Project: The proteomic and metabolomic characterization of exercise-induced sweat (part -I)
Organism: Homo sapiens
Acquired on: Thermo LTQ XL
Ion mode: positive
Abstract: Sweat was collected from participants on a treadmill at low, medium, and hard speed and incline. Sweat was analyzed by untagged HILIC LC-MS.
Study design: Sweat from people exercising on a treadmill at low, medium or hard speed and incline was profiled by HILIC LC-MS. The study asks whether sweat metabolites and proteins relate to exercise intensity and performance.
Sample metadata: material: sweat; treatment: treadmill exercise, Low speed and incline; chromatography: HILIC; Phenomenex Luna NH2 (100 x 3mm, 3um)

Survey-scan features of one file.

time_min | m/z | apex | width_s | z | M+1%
0.18 | 90.055 | 1.4e5 | 3 | - | -
0.20 | 186.857 | 1.4e5 | 1 | - | -
0.35 | 124.087 | 1.4e5 | 10 | - | -
0.37 | 87.091 | 1.4e5 | 3 | - | -
0.38 | 186.861 | 1.4e5 | 2 | - | -
0.42 | 116.070 | 1.8e5 | 16 | - | -
0.50 | 87.091 | 1.4e5 | 4 | - | -
0.51 | 186.874 | 1.6e5 | 3 | - | -
0.56 | 350.326 | 2.2e5 | 1 | - | -
0.56 | 436.398 | 1.9e5 | 1 | - | -
0.56 | 322.295 | 3.5e5 | 1 | - | -
0.56 | 366.321 | 3.2e5 | 2 | - | -
0.56 | 480.426 | 1.5e5 | 1 | - | -
0.57 | 410.345 | 1.5e5 | 1 | - | -
0.57 | 305.269 | 1.4e5 | 1 | - | -
0.57 | 64.016 | 5.7e6 | 2 | 1 | 3
0.57 | 105.042 | 1.1e6 | 2 | - | -
0.57 | 409.149 | 1.7e5 | 1 | - | -
0.58 | 163.133 | 3.7e5 | 2 | - | -
0.58 | 338.252 | 1.9e5 | 1 | - | -
0.58 | 500.379 | 2.3e5 | 2 | - | -
0.58 | 180.159 | 2.2e5 | 2 | - | -
0.58 | 335.218 | 2.1e5 | 1 | - | -
0.59 | 207.159 | 3.1e5 | 2 | - | -
0.59 | 432.238 | 3.1e5 | 1 | - | -
0.59 | 437.191 | 2.2e5 | 1 | - | -
0.59 | 442.340 | 1.5e5 | 1 | - | -
0.60 | 238.120 | 3.1e5 | 1 | - | -
0.60 | 251.185 | 2.9e5 | 2 | - | -
0.62 | 195.088 | 2.2e5 | 1 | - | -
0.65 | 256.175 | 1.8e6 | 1 | - | -
0.65 | 217.105 | 1.5e6 | 1 | - | -
0.65 | 300.202 | 1.4e6 | 1 | - | -
0.65 | 388.254 | 1.2e6 | 1 | - | -
0.65 | 344.228 | 1.1e6 | 1 | 1 | 22
0.65 | 432.280 | 1.0e6 | 1 | 1 | 19
0.65 | 261.131 | 6.8e5 | 1 | - | -
0.65 | 476.305 | 6.5e5 | 1 | - | -
0.65 | 284.331 | 5.8e5 | 1 | - | -
0.65 | 283.175 | 4.7e5 | 1 | - | -
0.65 | 520.332 | 4.1e5 | 1 | - | -
0.65 | 240.180 | 3.7e5 | 3 | - | -
0.65 | 332.332 | 3.6e5 | 1 | - | -
0.65 | 305.157 | 3.6e5 | 1 | - | -
0.65 | 368.424 | 3.0e5 | 1 | - | -
0.65 | 277.103 | 2.5e5 | 1 | - | -
0.65 | 284.207 | 2.4e5 | 2 | - | -
0.65 | 233.078 | 1.8e5 | 1 | - | -
0.66 | 195.123 | 2.8e6 | 1 | 1 | 8
0.66 | 239.149 | 1.7e6 | 1 | - | -
0.66 | 212.149 | 1.2e6 | 1 | - | -
0.66 | 144.982 | 9.0e5 | 1 | - | -
0.66 | 146.980 | 3.8e5 | 1 | - | -
0.66 | 322.271 | 3.6e5 | 1 | - | -
0.66 | 300.290 | 3.7e6 | 1 | 1 | 19
0.66 | 328.321 | 6.8e5 | 1 | - | -
0.66 | 230.248 | 6.0e5 | 1 | - | -
0.66 | 294.240 | 5.1e5 | 1 | - | -
0.66 | 316.321 | 5.1e5 | 1 | - | -
0.66 | 238.158 | 1.6e5 | 1 | - | -
0.66 | 272.258 | 7.7e6 | 1 | 1 | 17
0.66 | 288.289 | 4.0e5 | 1 | - | -
0.66 | 130.159 | 1.5e6 | 1 | - | -
0.66 | 330.312 | 3.6e5 | 1 | - | -
0.67 | 379.195 | 1.4e5 | 3 | - | -
0.68 | 335.168 | 2.3e5 | 4 | - | -
0.68 | 206.138 | 1.4e6 | 5 | - | -
0.69 | 107.967 | 1.7e5 | 3 | - | -
0.70 | 186.874 | 1.4e5 | 1 | - | -
0.71 | 291.142 | 2.2e5 | 4 | - | -
0.75 | 74.060 | 1.5e5 | 5 | - | -
0.77 | 144.982 | 2.7e5 | 5 | - | -
0.77 | 139.050 | 1.1e6 | 3 | - | -
0.81 | 186.874 | 1.7e5 | 4 | - | -
0.82 | 217.105 | 2.5e5 | 5 | - | -
0.82 | 300.288 | 1.4e5 | 2 | - | -
0.84 | 87.092 | 1.5e5 | 7 | - | -
0.84 | 74.060 | 1.4e5 | 3 | - | -
0.88 | 64.016 | 1.6e7 | 5 | 1 | 2
0.88 | 105.042 | 3.1e6 | 5 | - | -
0.88 | 79.990 | 1.7e6 | 5 | - | -
0.88 | 409.151 | 2.1e5 | 10 | - | -
0.88 | 81.988 | 1.5e5 | 5 | - | -
0.90 | 121.072 | 2.0e5 | 3 | - | -
0.90 | 427.160 | 1.9e5 | 4 | - | -
0.90 | 230.248 | 1.9e5 | 2 | - | -
0.91 | 102.066 | 1.8e5 | 4 | - | -
0.91 | 61.039 | 4.4e6 | 5 | - | -
0.91 | 300.290 | 5.5e5 | 3 | - | -
0.91 | 78.066 | 2.8e5 | 4 | - | -
0.91 | 294.240 | 3.3e5 | 2 | - | -
0.92 | 272.258 | 1.7e6 | 3 | 1 | 18
0.93 | 96.044 | 1.3e5 | 2 | - | -
0.94 | 330.311 | 1.3e5 | 1 | - | -
0.95 | 86.096 | 1.5e5 | 2 | - | -
0.95 | 74.060 | 1.3e5 | 3 | - | -
0.96 | 409.148 | 1.4e5 | 1 | - | -
0.97 | 87.091 | 1.6e5 | 10 | - | -
0.99 | 195.123 | 1.3e5 | 7 | - | -
0.99 | 74.096 | 1.6e6 | 20 | - | -
1.00 | 124.087 | 1.5e5 | 1 | - | -
1.04 | 102.127 | 1.7e5 | 6 | - | -
1.06 | 124.087 | 1.3e5 | 4 | - | -
1.08 | 235.119 | 2.2e5 | 5 | - | -
1.08 | 186.869 | 1.3e5 | 1 | - | -
1.10 | 186.881 | 1.3e5 | 2 | - | -
1.10 | 139.050 | 9.2e6 | 4 | 1 | 7
1.13 | 186.873 | 1.5e5 | 1 | - | -
1.13 | 114.066 | 7.7e5 | 4 | - | -
1.13 | 227.124 | 1.5e5 | 1 | - | -
1.16 | 118.086 | 3.5e5 | 5 | - | -
1.17 | 90.055 | 2.0e5 | 7 | - | -
1.17 | 195.122 | 1.6e5 | 10 | - | -
1.23 | 116.070 | 1.9e5 | 13 | - | -
1.26 | 285.047 | 1.4e5 | 3 | - | -
1.29 | 104.107 | 6.3e6 | 2 | 1 | 5
1.29 | 186.869 | 1.5e5 | 4 | - | -
1.33 | 74.060 | 1.3e5 | 3 | - | -
1.38 | 179.040 | 4.8e5 | 3 | - | -
1.38 | 287.043 | 1.8e5 | 2 | - | -
1.38 | 177.043 | 5.6e5 | 3 | - | -
1.38 | 285.047 | 2.7e5 | 7 | - | -
1.38 | 283.051 | 1.9e5 | 4 | - | -
1.38 | 181.037 | 1.6e5 | 4 | - | -
1.38 | 186.875 | 1.4e5 | 2 | - | -
1.45 | 124.087 | 1.4e5 | 2 | - | -
1.46 | 72.080 | 1.6e5 | 4 | - | -
1.47 | 90.091 | 2.1e6 | 7 | - | -
1.49 | 104.107 | 3.5e5 | 3 | - | -
1.49 | 186.866 | 1.3e5 | 2 | - | -
1.55 | 87.092 | 1.6e5 | 7 | - | -
1.57 | 124.087 | 1.5e5 | 6 | - | -
1.57 | 90.055 | 1.4e5 | 3 | - | -
1.58 | 116.070 | 1.5e5 | 12 | - | -
1.59 | 88.075 | 2.7e5 | 59 | - | -
1.62 | 61.039 | 1.6e5 | 18 | - | -
1.63 | 74.060 | 1.7e5 | 22 | - | -
1.65 | 104.107 | 1.5e5 | 2 | - | -
1.79 | 186.877 | 1.6e5 | 1 | - | -
1.79 | 124.087 | 1.4e5 | 13 | - | -
1.85 | 186.882 | 1.5e5 | 2 | - | -
1.86 | 87.091 | 1.7e5 | 8 | - | -
1.86 | 100.112 | 3.5e5 | 90 | - | -
1.86 | 116.070 | 1.7e5 | 20 | - | -
1.87 | 74.060 | 1.5e5 | 7 | - | -
1.87 | 186.877 | 1.7e5 | 3 | - | -
1.92 | 186.882 | 1.5e5 | 1 | - | -
2.02 | 186.878 | 1.5e5 | 1 | - | -
2.02 | 217.104 | 1.6e5 | 3 | - | -
2.09 | 124.087 | 1.5e5 | 4 | - | -
2.14 | 186.868 | 1.4e5 | 1 | - | -
2.19 | 186.880 | 1.6e5 | 1 | - | -
2.22 | 90.054 | 1.4e5 | 4 | - | -
2.23 | 195.122 | 1.4e5 | 1 | - | -
2.23 | 124.087 | 1.4e5 | 9 | - | -
2.25 | 186.875 | 1.5e5 | 1 | - | -
2.30 | 186.878 | 1.5e5 | 1 | - | -
2.38 | 186.865 | 1.5e5 | 1 | - | -
2.40 | 116.070 | 1.6e5 | 6 | - | -
2.42 | 186.869 | 1.3e5 | 2 | - | -
2.50 | 87.091 | 1.4e5 | 12 | - | -
2.52 | 186.872 | 1.3e5 | 2 | - | -
2.55 | 74.096 | 1.7e6 | 84 | - | -
2.56 | 182.160 | 1.8e5 | 9 | - | -
2.60 | 186.873 | 1.6e5 | 1 | - | -
2.61 | 74.060 | 1.4e5 | 5 | - | -
2.61 | 115.086 | 1.0e6 | 11 | - | -
2.64 | 116.070 | 1.4e5 | 11 | - | -
2.71 | 87.091 | 1.3e5 | 10 | - | -
2.71 | 124.087 | 1.3e5 | 4 | - | -
2.72 | 74.060 | 1.7e5 | 6 | - | -
2.74 | 409.149 | 1.3e5 | 1 | - | -
2.75 | 186.868 | 1.5e5 | 1 | - | -
2.76 | 116.070 | 2.0e5 | 3 | - | -
2.79 | 409.150 | 1.5e5 | 2 | - | -
2.81 | 409.150 | 1.7e5 | 1 | - | -
2.82 | 427.160 | 2.9e5 | 13 | - | -
2.86 | 174.014 | 1.3e5 | 3 | - | -
2.87 | 129.104 | 5.0e5 | 9 | - | -
2.89 | 175.110 | 8.0e5 | 8 | - | -
2.89 | 166.086 | 7.2e5 | 9 | - | -
2.89 | 138.116 | 5.2e5 | 17 | - | -
2.89 | 176.113 | 9.2e6 | 9 | - | -
2.89 | 90.055 | 1.3e5 | 4 | - | -
2.92 | 132.102 | 1.9e6 | 18 | - | -
2.92 | 353.122 | 1.5e5 | 4 | - | -
2.95 | 186.870 | 1.4e5 | 2 | - | -
2.97 | 409.151 | 1.5e5 | 1 | - | -
2.98 | 90.055 | 1.3e5 | 4 | - | -
2.99 | 133.105 | 1.7e5 | 12 | - | -
3.00 | 186.881 | 1.5e5 | 3 | - | -
3.00 | 139.119 | 1.2e7 | 18 | - | -
3.00 | 92.110 | 1.0e6 | 17 | - | -
3.00 | 86.096 | 2.6e5 | 17 | - | -
3.04 | 409.152 | 1.5e5 | 4 | - | -
3.07 | 409.146 | 1.4e5 | 2 | - | -
3.11 | 74.060 | 1.5e5 | 3 | - | -
3.13 | 62.060 | 1.8e5 | 10 | - | -
3.13 | 186.888 | 1.4e5 | 2 | - | -
3.17 | 74.060 | 1.4e5 | 5 | - | -
